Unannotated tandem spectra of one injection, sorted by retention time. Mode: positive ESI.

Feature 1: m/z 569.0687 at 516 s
MZ	Relative intensity
81.033	798
85.060	381
101.062	452
117.097	464
157.125	381
184.892	476
186.126	1000
197.066	405
200.116	452
201.992	310
222.002	322
233.038	381
240.844	345
248.166	440
282.281	452
302.708	452
306.206	440
311.306	524
335.382	357
337.104	393
362.919	405
390.257	333
429.285	417
430.901	524
438.278	345
505.315	322
566.560	333
567.282	333

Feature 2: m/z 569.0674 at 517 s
MZ	Relative intensity
81.031	1000
117.091	975
215.145	992
226.945	420
247.826	294
281.185	269
305.886	260
310.307	302
314.803	286
335.883	260
337.104	739
389.248	361
429.276	328
453.847	277
506.340	277
531.465	319
554.886	311
566.567	815

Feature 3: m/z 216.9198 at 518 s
MZ	Relative intensity
80.948	1000
90.979	487
108.068	188
114.047	214
145.987	171
176.097	222
177.117	419
191.116	179
200.127	256

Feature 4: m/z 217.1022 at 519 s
MZ	Relative intensity
80.947	143
119.059	36
124.073	36
125.049	38
131.029	46
139.101	71
149.083	44
177.116	52
178.057	42
183.103	50
215.090	69
217.104	1000

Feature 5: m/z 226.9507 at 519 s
MZ	Relative intensity
90.976	1000
116.969	85
117.980	125
142.999	113
158.961	201
159.971	63
169.065	122
176.974	110
182.890	56
184.980	88

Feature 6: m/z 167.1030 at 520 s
MZ	Relative intensity
82.027	40
84.047	100
124.086	1000
125.072	98
125.088	77
126.071	24
126.106	41
127.091	68
138.063	24
138.101	52
148.087	45
149.075	45
150.062	55
152.008	34
165.119	34
167.102	341

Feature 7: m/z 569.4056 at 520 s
MZ	Relative intensity
79.054	341
81.031	275
90.976	264
117.090	1000
158.962	374
162.996	330
175.126	539
184.890	417
186.122	517
215.147	517
233.152	308
247.838	374
248.166	297
263.971	297
270.965	297
273.187	363
283.277	308
286.858	406
294.941	330
295.891	275
310.319	527
311.309	341
317.885	417
322.216	363
331.202	374
336.945	319
346.796	539
355.335	264
398.994	297
408.769	330
411.751	275
441.871	385
463.697	297

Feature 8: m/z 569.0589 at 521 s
MZ	Relative intensity
80.948	396
119.090	168
124.020	181
148.008	161
156.096	161
157.106	208
184.886	329
185.118	557
186.118	201
195.971	248
215.147	188
226.950	369
267.157	262
273.076	195
282.283	1000
283.283	403
291.212	255
295.888	181
299.304	181
301.265	168
302.214	195
310.310	470
311.285	195
324.811	174
346.782	168
352.810	477
367.304	168
394.255	168
405.189	195
430.900	215
535.417	168
566.582	208

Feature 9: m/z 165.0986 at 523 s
MZ	Relative intensity
81.045	34
83.063	82
84.044	44
107.060	222
108.079	51
123.056	31
123.076	35
123.094	43
124.087	1000
125.077	85
126.076	40
137.070	47
138.104	34
147.087	56
148.089	171

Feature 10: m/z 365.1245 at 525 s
MZ	Relative intensity
80.949	199
82.944	170
90.976	489
92.982	206
113.061	149
124.051	255
151.967	262
158.960	461
159.951	135
169.034	128
181.061	206
184.891	653
194.988	128
226.951	1000
239.105	113
243.096	135
253.101	163
255.123	121
262.849	142
265.115	170
289.064	184
310.175	113
320.905	128
328.153	142
335.066	156

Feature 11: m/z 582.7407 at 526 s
MZ	Relative intensity
87.046	304
88.040	342
99.080	329
107.966	380
115.072	304
117.092	949
136.109	456
175.135	772
184.886	342
215.146	304
219.057	316
221.879	342
223.095	342
228.816	380
240.983	430
263.954	430
267.171	316
283.167	304
285.817	367
299.141	1000
317.875	494
335.044	405
337.095	443
352.184	316
352.797	519
372.194	418
376.926	316
396.194	316
414.997	354
514.872	354
515.342	468
535.927	544
539.224	316
543.017	342
545.384	392
581.211	342

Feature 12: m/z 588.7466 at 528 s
MZ	Relative intensity
81.030	341
83.959	341
99.083	295
115.073	318
117.090	833
175.135	757
185.088	333
186.123	1000
215.144	326
216.928	470
244.171	303
267.178	288
267.852	333
273.183	356
291.210	295
299.132	462
301.029	348
313.201	409
409.247	288
420.880	295
556.080	280
557.781	333
563.396	424
583.402	417

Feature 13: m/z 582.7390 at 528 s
MZ	Relative intensity
81.033	644
97.099	269
99.080	279
111.116	365
117.079	279
117.090	356
131.070	346
175.128	539
184.885	443
186.128	1000
226.953	308
244.166	471
259.850	260
264.179	414
268.097	260
282.280	308
299.132	558
304.047	337
305.890	615
311.206	260
322.216	260
371.242	288
387.219	260
389.244	279
399.922	337
409.278	269
412.009	260
418.230	260
427.225	308
458.288	288
506.180	327
529.437	337
535.808	279
545.289	327
579.535	269
579.902	414

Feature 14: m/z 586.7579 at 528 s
MZ	Relative intensity
81.030	1000
99.084	376
117.093	963
175.133	404
184.886	413
186.128	752
215.145	449
216.923	358
233.176	688
237.108	459
247.829	431
273.189	367
291.212	431
331.222	881
349.261	367
445.272	395
487.333	422
491.223	349
583.348	349
583.888	468

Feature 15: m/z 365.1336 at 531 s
MZ	Relative intensity
80.947	22
90.977	125
105.001	24
106.950	21
126.029	20
152.013	41
158.961	79
181.148	23
184.892	72
185.884	17
203.101	19
226.922	50
226.952	74
231.057	20
247.308	52
251.128	32
252.875	36
268.177	20
270.936	32
309.327	19
335.041	21
337.895	23
349.354	20
363.177	39
363.314	22
365.138	1000

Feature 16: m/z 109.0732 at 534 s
MZ	Relative intensity
108.056	63
108.080	454
109.034	63
109.076	1000

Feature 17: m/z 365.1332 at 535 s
MZ	Relative intensity
80.949	16
90.979	77
91.977	20
125.023	20
158.965	52
159.968	22
184.886	20
190.023	27
196.119	17
226.947	48
230.009	20
248.784	30
253.934	19
263.169	16
263.278	15
265.036	20
291.230	18
309.133	27
322.180	17
345.158	23
347.277	14
363.176	20
363.217	17
365.136	1000

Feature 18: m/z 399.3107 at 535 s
MZ	Relative intensity
146.008	39
158.967	37
162.906	67
173.915	35
184.894	61
187.030	50
190.900	59
197.116	48
203.049	54
231.025	54
233.024	59
234.125	59
238.102	39
251.091	35
261.103	37
270.975	50
284.817	35
285.818	41
295.900	41
304.821	57
325.839	35
327.142	52
327.197	63
338.102	128
378.823	54
397.251	35
397.423	35
399.307	1000

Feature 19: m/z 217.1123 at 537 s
MZ	Relative intensity
80.948	603
82.944	1000
90.976	971
100.076	338
132.000	294
133.077	235
161.083	544
172.088	441
177.108	471
200.129	368

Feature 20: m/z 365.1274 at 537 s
MZ	Relative intensity
90.977	731
158.961	433
162.045	156
162.996	291
177.087	156
182.897	113
184.889	489
185.087	121
189.119	163
195.111	184
195.963	177
213.924	142
215.054	305
220.869	128
220.949	177
222.972	142
226.958	1000
227.027	177
229.192	163
231.062	135
241.198	142
243.126	142
244.104	113
252.879	184
298.972	227
304.234	128
312.116	113
318.861	177
320.816	191
320.859	142
325.242	135
325.942	149
337.118	156
363.144	326

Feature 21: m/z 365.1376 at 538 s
MZ	Relative intensity
90.975	107
98.034	33
99.079	17
123.042	42
129.068	26
158.964	70
160.036	19
164.911	16
169.000	33
184.888	56
190.017	17
191.018	30
213.942	22
226.950	78
228.164	32
243.102	41
244.096	17
251.000	21
252.193	23
252.876	24
259.086	17
263.174	21
269.138	20
270.060	16
279.163	16
279.896	24
282.956	20
298.090	17
298.967	29
303.120	16
307.153	16
309.130	19
363.111	16
365.135	1000

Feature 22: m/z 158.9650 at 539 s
MZ	Relative intensity
90.976	1000
115.054	64
116.111	105
135.967	73

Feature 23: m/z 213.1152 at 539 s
MZ	Relative intensity
127.039	63
145.099	78
150.053	73
169.059	85
173.094	78
187.071	50
196.125	65
198.105	70
213.112	1000

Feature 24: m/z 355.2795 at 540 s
MZ	Relative intensity
90.975	78
152.005	65
156.015	113
158.963	78
161.093	82
204.888	65
210.952	85
212.035	82
216.917	205
220.961	55
242.835	65
251.884	55
270.979	68
275.201	61
281.139	55
285.087	140
286.987	58
290.983	61
296.104	106
353.157	171
353.230	75
355.281	1000

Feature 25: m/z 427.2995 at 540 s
MZ	Relative intensity
87.977	102
90.974	268
135.002	80
139.072	92
158.966	102
166.097	61
171.975	111
179.064	111
184.855	67
184.901	153
185.882	61
190.906	96
192.908	51
206.047	51
214.027	89
226.954	229
235.077	89
235.131	108
237.108	131
284.828	61
285.145	64
287.081	64
289.087	51
298.996	51
310.897	70
312.836	54
323.145	57
359.989	89
361.104	67
363.176	57
380.836	64
425.142	80
425.176	89
425.256	76
425.290	54
427.305	1000

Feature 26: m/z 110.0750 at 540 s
MZ	Relative intensity
88.008	120
97.009	243
106.014	75
106.992	93
107.013	93
108.074	93
110.072	1000

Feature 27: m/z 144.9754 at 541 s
MZ	Relative intensity
85.043	16
86.044	25
104.046	22
121.966	1000
122.152	11
122.969	45
123.966	70
131.961	122
132.957	11
138.981	11

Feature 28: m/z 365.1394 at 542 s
MZ	Relative intensity
87.976	11
90.977	130
107.963	16
147.011	16
158.966	48
160.033	17
163.005	18
179.066	16
181.079	18
184.885	22
193.088	24
208.882	16
222.853	13
223.070	16
226.951	56
227.954	15
228.941	16
229.082	16
252.878	21
253.879	11
263.949	17
291.114	13
298.996	19
304.189	13
308.228	19
310.103	16
323.119	16
336.133	14
363.171	26
363.212	14
365.135	1000

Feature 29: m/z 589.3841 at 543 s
MZ	Relative intensity
80.948	32
82.945	26
87.044	54
135.000	28
169.033	42
172.032	25
184.892	57
213.011	29
217.081	30
217.953	40
218.920	28
232.975	27
257.973	33
263.961	33
296.854	30
307.156	40
351.229	48
353.898	41
365.131	30
365.197	29
386.739	26
405.937	30
409.160	28
410.264	31
417.235	34
424.140	27
453.249	28
494.889	40
542.857	27
559.868	30
586.441	43
587.400	40
587.464	84
587.549	1000
587.635	28
589.376	110

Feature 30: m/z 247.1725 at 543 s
MZ	Relative intensity
80.948	35
83.061	32
89.921	41
98.960	32
107.060	75
107.968	50
124.086	1000
124.162	56
125.059	35
125.090	262
145.960	32
148.088	171
149.088	34
152.973	38
161.079	32
162.908	25
163.109	37
165.115	78
166.092	40
172.054	55
188.079	27
189.096	86
189.115	69
190.100	34
204.149	34
206.091	46
206.119	52
206.143	78
206.170	37
207.065	35
230.158	37

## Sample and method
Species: Homo sapiens
Acquired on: impact
Study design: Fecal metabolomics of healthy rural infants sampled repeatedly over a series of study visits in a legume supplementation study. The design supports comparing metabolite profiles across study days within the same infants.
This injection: time: day 0; clinical group: healthy; method: C18 reverse phase, ESI positive, Maxis Impact HD; material: feces; extract: ethanol-water (9:1)
Title: Malawi Legume Study
Keywords: Stool, metabolomics
